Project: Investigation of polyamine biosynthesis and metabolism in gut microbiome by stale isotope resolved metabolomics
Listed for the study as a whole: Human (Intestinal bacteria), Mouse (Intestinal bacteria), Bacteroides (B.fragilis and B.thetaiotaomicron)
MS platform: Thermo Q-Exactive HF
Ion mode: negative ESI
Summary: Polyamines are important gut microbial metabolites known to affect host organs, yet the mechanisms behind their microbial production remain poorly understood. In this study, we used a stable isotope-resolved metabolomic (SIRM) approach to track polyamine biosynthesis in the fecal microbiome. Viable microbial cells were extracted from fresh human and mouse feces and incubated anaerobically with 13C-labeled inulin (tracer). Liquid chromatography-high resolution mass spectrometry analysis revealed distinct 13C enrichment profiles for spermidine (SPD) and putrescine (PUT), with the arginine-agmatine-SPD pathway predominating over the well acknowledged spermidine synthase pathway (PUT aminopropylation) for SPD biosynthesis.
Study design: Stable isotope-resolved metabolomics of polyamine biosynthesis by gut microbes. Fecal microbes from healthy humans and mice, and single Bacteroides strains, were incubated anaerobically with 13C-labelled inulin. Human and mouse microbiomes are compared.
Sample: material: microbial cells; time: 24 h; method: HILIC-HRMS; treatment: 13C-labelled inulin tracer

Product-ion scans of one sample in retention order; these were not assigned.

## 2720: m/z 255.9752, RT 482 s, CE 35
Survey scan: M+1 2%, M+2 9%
strong (>30%): 58.9940 64.9504 74.0048 104.9992 151.9820
medium (5-30%): 86.0224 102.9835 117.9944 120.0101 136.9712
weak (<5%): 71.0114 74.9885 90.9656 152.9661

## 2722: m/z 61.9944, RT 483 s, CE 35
strong (>30%): 60.9911 61.9863

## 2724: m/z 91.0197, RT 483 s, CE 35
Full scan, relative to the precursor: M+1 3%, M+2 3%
strong (>30%): 74.9885 91.0198
medium (5-30%): 59.9652 75.9599
weak (<5%): 75.9882

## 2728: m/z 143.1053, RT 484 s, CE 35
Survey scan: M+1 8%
strong (>30%): 143.1053
weak (<5%): 78.9978 99.0070 99.0427 99.9233 100.0378 100.0743 117.0446

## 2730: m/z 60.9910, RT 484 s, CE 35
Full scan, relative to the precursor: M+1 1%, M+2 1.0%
strong (>30%): 60.9911

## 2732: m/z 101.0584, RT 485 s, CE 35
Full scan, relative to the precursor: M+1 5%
strong (>30%): 101.0585
medium (5-30%): 56.9938
weak (<5%): 60.9911

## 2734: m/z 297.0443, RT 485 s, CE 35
strong (>30%): 149.0071 264.9822 297.0446
medium (5-30%): 120.0100 150.0066 223.0251 265.9822 281.0134 282.0132 282.9931
weak (<5%): 74.0047 74.9884 92.9990 131.9921

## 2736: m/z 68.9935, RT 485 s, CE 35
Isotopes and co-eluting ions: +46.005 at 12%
strong (>30%): 68.9936
weak (<5%): 50.0017

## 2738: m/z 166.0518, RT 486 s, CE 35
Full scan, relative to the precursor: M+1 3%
strong (>30%): 68.9936

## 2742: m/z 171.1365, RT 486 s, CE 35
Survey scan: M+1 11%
strong (>30%): 171.1366
medium (5-30%): 78.9568 127.0739
weak (<5%): 96.9576 96.9672 127.0487

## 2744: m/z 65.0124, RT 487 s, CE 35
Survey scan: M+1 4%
strong (>30%): 65.0124
weak (<5%): 64.0046

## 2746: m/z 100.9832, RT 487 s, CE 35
strong (>30%): 56.9938 60.9909
medium (5-30%): 92.0121

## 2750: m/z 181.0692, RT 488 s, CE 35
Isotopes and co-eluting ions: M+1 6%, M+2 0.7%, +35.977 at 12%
strong (>30%): 59.0118 71.0117 89.0221 101.0221 181.0693
medium (5-30%): 73.0273 85.0272 113.0222 119.0327 131.0320 163.0587
weak (<5%): 83.0115 90.0253 97.0270

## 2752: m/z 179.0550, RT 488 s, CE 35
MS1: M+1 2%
strong (>30%): 60.0345 90.0448 91.0481 179.0545
medium (5-30%): 59.0117 61.0185 89.0222 117.0274 118.0115 119.0479 134.0618 135.0651 136.0743 161.0435

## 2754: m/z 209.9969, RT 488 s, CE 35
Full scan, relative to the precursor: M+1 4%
strong (>30%): 58.9939 68.9935 78.9567 104.9993 166.0519 166.9910
medium (5-30%): 95.9739 104.9932 130.0851 136.9489 138.9778 170.9861

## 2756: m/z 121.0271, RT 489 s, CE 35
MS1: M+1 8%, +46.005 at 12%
strong (>30%): 93.0323 121.0271
medium (5-30%): 94.0356
weak (<5%): 107.0467

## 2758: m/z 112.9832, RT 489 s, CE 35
strong (>30%): 68.9936
medium (5-30%): 112.9831
weak (<5%): 71.0480

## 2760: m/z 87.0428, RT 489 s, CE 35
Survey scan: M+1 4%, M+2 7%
strong (>30%): 87.0428
weak (<5%): 53.3665

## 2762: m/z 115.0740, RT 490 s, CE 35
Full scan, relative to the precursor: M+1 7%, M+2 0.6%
strong (>30%): 115.0741
medium (5-30%): 71.0117 83.0116
weak (<5%): 59.0117 71.0478 75.9726 84.0148

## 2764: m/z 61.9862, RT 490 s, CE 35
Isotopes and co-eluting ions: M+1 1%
strong (>30%): 61.9863
weak (<5%): 52.7078

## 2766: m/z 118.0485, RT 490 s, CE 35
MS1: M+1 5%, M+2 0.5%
strong (>30%): 72.0069 74.0225 118.0486
weak (<5%): 73.0272

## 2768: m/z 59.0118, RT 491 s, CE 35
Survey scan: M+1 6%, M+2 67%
strong (>30%): 59.0118
weak (<5%): 57.9736

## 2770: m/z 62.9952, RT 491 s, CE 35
strong (>30%): 61.9863
medium (5-30%): 62.9953
weak (<5%): 62.9835

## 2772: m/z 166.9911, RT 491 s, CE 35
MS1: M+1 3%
strong (>30%): 68.9936
medium (5-30%): 166.9912

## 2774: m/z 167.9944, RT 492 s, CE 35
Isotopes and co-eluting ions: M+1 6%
strong (>30%): 68.9936
weak (<5%): 69.9969

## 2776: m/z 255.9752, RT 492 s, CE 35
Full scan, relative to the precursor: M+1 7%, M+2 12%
strong (>30%): 58.9941 64.9505 74.0048 104.9993 151.9821
medium (5-30%): 74.9887 86.0225 98.0222 102.9837 120.0102 136.9712 152.9656
weak (<5%): 71.0115 117.9947

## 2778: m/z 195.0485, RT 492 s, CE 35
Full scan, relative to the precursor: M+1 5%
strong (>30%): 75.0066 195.0486
medium (5-30%): 59.0119 71.0115 87.0065 89.0221 99.0062 129.0169 177.0381
weak (<5%): 72.9908 85.0271 131.9921

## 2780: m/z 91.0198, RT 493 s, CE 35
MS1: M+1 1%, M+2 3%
strong (>30%): 74.9886 91.0198
medium (5-30%): 75.9600
weak (<5%): 59.9653 75.9882

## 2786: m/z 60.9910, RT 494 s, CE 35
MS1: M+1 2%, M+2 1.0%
strong (>30%): 60.9911

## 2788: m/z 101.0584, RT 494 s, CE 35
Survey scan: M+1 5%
strong (>30%): 101.0585
medium (5-30%): 56.9938
weak (<5%): 57.0324 60.9909 73.0270

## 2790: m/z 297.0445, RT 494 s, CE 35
strong (>30%): 149.0071 264.9822 297.0445
medium (5-30%): 120.0098 150.0063 223.0257 265.9828 281.0133 282.0149 282.9921
weak (<5%): 74.0047 74.9884 92.9989

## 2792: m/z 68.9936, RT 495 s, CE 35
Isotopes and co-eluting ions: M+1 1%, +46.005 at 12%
strong (>30%): 68.9936
weak (<5%): 50.0018

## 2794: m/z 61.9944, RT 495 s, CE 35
strong (>30%): 60.9911 61.9863

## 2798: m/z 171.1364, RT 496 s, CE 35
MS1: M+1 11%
strong (>30%): 171.1365
medium (5-30%): 78.9567 127.0740
weak (<5%): 96.9576 96.9675 117.1191

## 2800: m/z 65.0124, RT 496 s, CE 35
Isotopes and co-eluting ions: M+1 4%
strong (>30%): 65.0124
weak (<5%): 64.0046

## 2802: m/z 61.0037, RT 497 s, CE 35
strong (>30%): 60.9911

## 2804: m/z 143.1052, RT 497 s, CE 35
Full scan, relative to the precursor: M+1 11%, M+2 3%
strong (>30%): 143.1053
medium (5-30%): 99.0428
weak (<5%): 61.0747 70.9806 71.0116 78.9978 83.0111 99.9233 100.0201 100.0382 100.0743 102.9973

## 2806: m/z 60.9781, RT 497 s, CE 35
strong (>30%): 60.9911

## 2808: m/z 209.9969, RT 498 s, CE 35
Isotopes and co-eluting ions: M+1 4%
strong (>30%): 68.9936 78.9569 166.0518
medium (5-30%): 57.9291 58.9941 75.0531 96.9672 97.9603 104.9933 104.9995 138.9782 153.1713 166.9904

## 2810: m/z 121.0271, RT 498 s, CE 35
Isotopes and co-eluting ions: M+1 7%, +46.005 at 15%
strong (>30%): 93.0323 121.0271
medium (5-30%): 94.0356
weak (<5%): 73.0102

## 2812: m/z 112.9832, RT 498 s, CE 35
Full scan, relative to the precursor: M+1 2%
strong (>30%): 68.9936
medium (5-30%): 112.9833

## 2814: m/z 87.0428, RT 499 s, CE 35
strong (>30%): 87.0429
weak (<5%): 80.0372

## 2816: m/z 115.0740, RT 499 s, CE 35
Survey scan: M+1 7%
strong (>30%): 115.0741
medium (5-30%): 71.0117 83.0116
weak (<5%): 58.9715 59.0117 68.9935 71.0480 84.0149 86.0387

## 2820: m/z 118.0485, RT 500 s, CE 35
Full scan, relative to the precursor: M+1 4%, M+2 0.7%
strong (>30%): 72.0069 74.0226 118.0486
weak (<5%): 75.0259

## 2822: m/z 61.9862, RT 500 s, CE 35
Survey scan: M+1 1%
strong (>30%): 60.9911 61.9863

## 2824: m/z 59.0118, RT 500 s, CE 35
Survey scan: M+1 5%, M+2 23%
strong (>30%): 59.0118
weak (<5%): 57.9736

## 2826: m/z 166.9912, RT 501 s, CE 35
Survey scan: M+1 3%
strong (>30%): 68.9936
medium (5-30%): 166.9911

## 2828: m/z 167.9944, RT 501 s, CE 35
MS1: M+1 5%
strong (>30%): 68.9936
weak (<5%): 69.9969

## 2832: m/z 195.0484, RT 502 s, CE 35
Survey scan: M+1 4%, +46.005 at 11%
strong (>30%): 75.0066 195.0485
medium (5-30%): 59.0118 71.0117 87.0066 89.0221 99.0064 129.0169 177.0380
weak (<5%): 57.0324 72.9908 85.0272 159.0279

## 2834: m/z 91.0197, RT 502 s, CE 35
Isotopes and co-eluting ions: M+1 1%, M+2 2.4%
strong (>30%): 74.9886 91.0198
weak (<5%): 59.9654 75.9599 75.9879

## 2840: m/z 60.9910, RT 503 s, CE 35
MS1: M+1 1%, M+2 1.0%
strong (>30%): 60.9911

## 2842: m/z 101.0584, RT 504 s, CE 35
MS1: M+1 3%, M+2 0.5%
strong (>30%): 101.0585
medium (5-30%): 56.9938
weak (<5%): 60.9909

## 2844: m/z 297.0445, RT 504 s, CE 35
strong (>30%): 149.0071 264.9821 297.0445
medium (5-30%): 120.0103 150.0067 223.0251 265.9825 281.0134 282.0128 282.9919
weak (<5%): 74.9886 92.9989 283.9933

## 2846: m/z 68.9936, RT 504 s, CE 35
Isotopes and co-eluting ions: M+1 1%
strong (>30%): 68.9936
weak (<5%): 68.0122

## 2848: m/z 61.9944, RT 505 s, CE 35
strong (>30%): 60.9911 61.9863

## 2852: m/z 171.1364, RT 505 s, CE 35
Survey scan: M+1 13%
strong (>30%): 171.1366
medium (5-30%): 78.9568 127.0740
weak (<5%): 82.9302 86.0586 96.9519 96.9577 128.0327

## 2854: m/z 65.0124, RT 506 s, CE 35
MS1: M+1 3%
strong (>30%): 65.0124
weak (<5%): 64.0045

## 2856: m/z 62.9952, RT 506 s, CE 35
strong (>30%): 61.9863
medium (5-30%): 62.9953

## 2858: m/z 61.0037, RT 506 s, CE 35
strong (>30%): 60.9911

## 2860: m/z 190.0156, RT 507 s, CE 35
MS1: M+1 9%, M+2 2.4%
strong (>30%): 58.9941 102.0537 128.0329 146.0256
medium (5-30%): 61.0186 88.0382 102.0810 112.0380 120.0431 145.0959 146.0708 164.0327 172.0500 190.0150

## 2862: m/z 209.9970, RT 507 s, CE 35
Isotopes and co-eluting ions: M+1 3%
strong (>30%): 68.9936 166.0518 166.9912
medium (5-30%): 66.8896 68.9967 78.9567 82.9576 92.8988 104.9933 121.0268 138.9781 142.9903 170.9850

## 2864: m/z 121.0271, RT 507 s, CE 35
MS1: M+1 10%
strong (>30%): 93.0323 121.0271
medium (5-30%): 94.0357

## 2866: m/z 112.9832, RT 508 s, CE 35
strong (>30%): 68.9936
medium (5-30%): 112.9833

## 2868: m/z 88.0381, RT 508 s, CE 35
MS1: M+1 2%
strong (>30%): 88.0381
weak (<5%): 59.0114 73.0091

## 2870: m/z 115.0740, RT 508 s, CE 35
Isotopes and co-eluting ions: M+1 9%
strong (>30%): 115.0741
medium (5-30%): 71.0116 83.0116
weak (<5%): 59.0117 71.0482 72.0430 105.1373

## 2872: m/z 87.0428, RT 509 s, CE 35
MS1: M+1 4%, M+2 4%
strong (>30%): 87.0429
weak (<5%): 52.9392 82.9406

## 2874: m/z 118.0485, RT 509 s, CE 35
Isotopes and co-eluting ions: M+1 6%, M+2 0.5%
strong (>30%): 72.0069 74.0226 118.0486
medium (5-30%): 73.0273
weak (<5%): 75.0258 75.0339

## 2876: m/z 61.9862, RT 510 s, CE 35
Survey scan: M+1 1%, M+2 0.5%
strong (>30%): 60.9911 61.9863

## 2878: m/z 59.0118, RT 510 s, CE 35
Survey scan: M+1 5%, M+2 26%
strong (>30%): 59.0118
weak (<5%): 57.9737

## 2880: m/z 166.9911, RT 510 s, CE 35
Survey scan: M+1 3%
strong (>30%): 68.9936
medium (5-30%): 166.9913

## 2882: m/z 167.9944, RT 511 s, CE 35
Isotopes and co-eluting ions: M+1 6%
strong (>30%): 68.9936
weak (<5%): 69.9969

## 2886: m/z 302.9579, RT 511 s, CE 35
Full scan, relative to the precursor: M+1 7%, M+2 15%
strong (>30%): 120.0101
medium (5-30%): 74.0048 151.9820 183.9542
weak (<5%): 63.9426 64.9504 86.0224 105.9766

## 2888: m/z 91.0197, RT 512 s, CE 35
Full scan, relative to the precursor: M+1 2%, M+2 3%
strong (>30%): 74.9886 91.0198
medium (5-30%): 59.9653 75.9600
weak (<5%): 75.9880

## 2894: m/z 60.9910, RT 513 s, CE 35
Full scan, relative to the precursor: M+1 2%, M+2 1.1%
strong (>30%): 60.9911

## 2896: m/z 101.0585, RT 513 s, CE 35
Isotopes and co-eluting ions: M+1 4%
strong (>30%): 101.0585
medium (5-30%): 56.9938
weak (<5%): 60.9909 73.0274

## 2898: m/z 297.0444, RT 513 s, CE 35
strong (>30%): 149.0071 264.9821 297.0446
medium (5-30%): 150.0071 223.0256 265.9828 281.0134 282.9926
weak (<5%): 74.9885 92.9989 282.0129 283.9917

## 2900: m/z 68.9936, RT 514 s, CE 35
strong (>30%): 68.9936
weak (<5%): 50.0016

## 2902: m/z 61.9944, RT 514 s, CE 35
strong (>30%): 60.9911 61.9863

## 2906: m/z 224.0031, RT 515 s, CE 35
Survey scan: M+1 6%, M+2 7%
strong (>30%): 58.9941 74.0048 104.9993 120.0101
medium (5-30%): 64.9504 86.0226 102.9836 136.9711 151.9819
weak (<5%): 74.9883 149.0072 224.0049

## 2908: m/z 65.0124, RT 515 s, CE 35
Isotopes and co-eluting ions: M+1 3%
strong (>30%): 65.0124
weak (<5%): 64.0046

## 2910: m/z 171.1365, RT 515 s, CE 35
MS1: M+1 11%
strong (>30%): 171.1366
medium (5-30%): 78.9568 127.0741
weak (<5%): 83.0591 86.0589 96.9577 128.0325

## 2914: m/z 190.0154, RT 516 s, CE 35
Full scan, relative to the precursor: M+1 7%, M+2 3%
strong (>30%): 58.9941 146.0258
medium (5-30%): 102.0537 112.0380 128.0329 145.0959 190.0156
weak (<5%): 61.0183 102.0810 120.0430 146.0704 172.0513

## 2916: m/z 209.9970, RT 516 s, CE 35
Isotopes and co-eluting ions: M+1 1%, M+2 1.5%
strong (>30%): 68.9935 166.0520 166.9910
medium (5-30%): 50.0050 112.8555 116.0233 121.0266

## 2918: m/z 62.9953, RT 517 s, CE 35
strong (>30%): 61.9863
medium (5-30%): 62.9953
weak (<5%): 62.9834

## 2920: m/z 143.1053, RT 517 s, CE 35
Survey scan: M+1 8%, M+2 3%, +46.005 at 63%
strong (>30%): 143.1053
medium (5-30%): 99.9233
weak (<5%): 78.9977 99.0428 99.0788 100.0201 100.0373 100.0743 102.0538

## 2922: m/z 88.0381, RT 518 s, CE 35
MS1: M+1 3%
strong (>30%): 88.0381
weak (<5%): 87.0430

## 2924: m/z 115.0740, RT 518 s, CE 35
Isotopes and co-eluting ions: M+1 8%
strong (>30%): 115.0741
medium (5-30%): 71.0116 83.0116
weak (<5%): 59.0117 71.0480 86.8829 88.0379

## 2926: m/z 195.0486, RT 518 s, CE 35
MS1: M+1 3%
strong (>30%): 75.0066 129.0169 195.0486
medium (5-30%): 57.0326 59.0119 71.0117 72.9908 85.0271 87.0065 89.0222 99.0064 177.0377
weak (<5%): 130.0203 159.0275

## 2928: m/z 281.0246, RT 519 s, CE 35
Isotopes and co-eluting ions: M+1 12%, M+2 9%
strong (>30%): 74.0048 116.0151 162.0205
medium (5-30%): 64.9504 84.0432 86.0224 120.0101 128.0330 151.9821
weak (<5%): 71.9890 100.0381

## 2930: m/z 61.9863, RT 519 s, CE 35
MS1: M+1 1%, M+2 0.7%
strong (>30%): 60.9911 61.9863

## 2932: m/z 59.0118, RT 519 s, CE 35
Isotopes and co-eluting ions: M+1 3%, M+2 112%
strong (>30%): 59.0118
weak (<5%): 57.9737
